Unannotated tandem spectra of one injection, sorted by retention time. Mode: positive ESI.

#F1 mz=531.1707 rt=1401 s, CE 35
# m/z,intensidade %
175.1397,16
207.1145,94
351.1192,34
368.9886,100

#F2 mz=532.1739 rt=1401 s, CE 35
# m/z,intensidade %
175.0414,9
207.1341,85
208.1440,52
351.0573,14
352.1162,35
369.0471,50
370.0082,100

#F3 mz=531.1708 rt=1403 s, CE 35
# m/z,intensidade %
175.1051,17
207.1171,100
351.1097,36
369.0476,98

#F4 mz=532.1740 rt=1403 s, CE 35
# m/z,intensidade %
175.0414,11
176.1126,4
207.0808,90
208.0959,58
351.0818,16
352.0629,34
369.0032,37
370.0340,100

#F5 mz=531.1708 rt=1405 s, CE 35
# m/z,intensidade %
175.0827,17
207.1302,100
351.1041,38
369.1397,94

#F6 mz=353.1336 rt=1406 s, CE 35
# m/z,intensidade %
129.1499,83
147.1180,10
233.0811,4
289.0056,5
293.0215,4
308.1709,29
317.3265,4
334.0833,5
335.2661,48
336.2814,100
337.0392,6
338.1173,6

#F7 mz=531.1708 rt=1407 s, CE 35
# m/z,intensidade %
175.0126,14
207.0910,89
351.0234,35
369.0298,100

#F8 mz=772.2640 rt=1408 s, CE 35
# m/z,intensidade %
290.8910,15
298.9692,12
321.3419,13
369.0032,85
411.1960,37
480.3900,20
531.0458,100
545.4964,28
559.0086,12
658.1823,12
673.7923,29
711.3939,23
716.4770,17
739.7708,14

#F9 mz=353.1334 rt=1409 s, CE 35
# m/z,intensidade %
129.1452,100
147.0415,17
207.1365,6
288.8218,5
308.1201,41
334.1130,4
335.0564,36
336.0422,54
338.3210,8

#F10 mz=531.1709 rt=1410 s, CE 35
# m/z,intensidade %
175.1107,16
207.1307,85
351.1167,36
369.0446,100

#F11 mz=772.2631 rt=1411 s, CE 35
# m/z,intensidade %
369.0388,65
370.0263,5
496.2075,5
531.0109,100
629.2941,8
708.4122,21
726.2064,7
727.5579,7
735.0424,7
753.9116,21

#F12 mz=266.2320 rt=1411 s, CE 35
# m/z,intensidade %
166.0486,16
167.0186,6
174.1528,4
202.1373,54
224.9069,5
237.9735,100
248.1340,8
251.0291,35

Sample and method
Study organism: Brassica oleracea var. capitata
MS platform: LTQ-FT (Thermo Fisher Scientific)
Sample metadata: tissue: leaf; organism: Brassica oleracea var. capitata; cultivar: Satsuki Jouou
Data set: Comparison of leaf metabolites among cabbage varieties
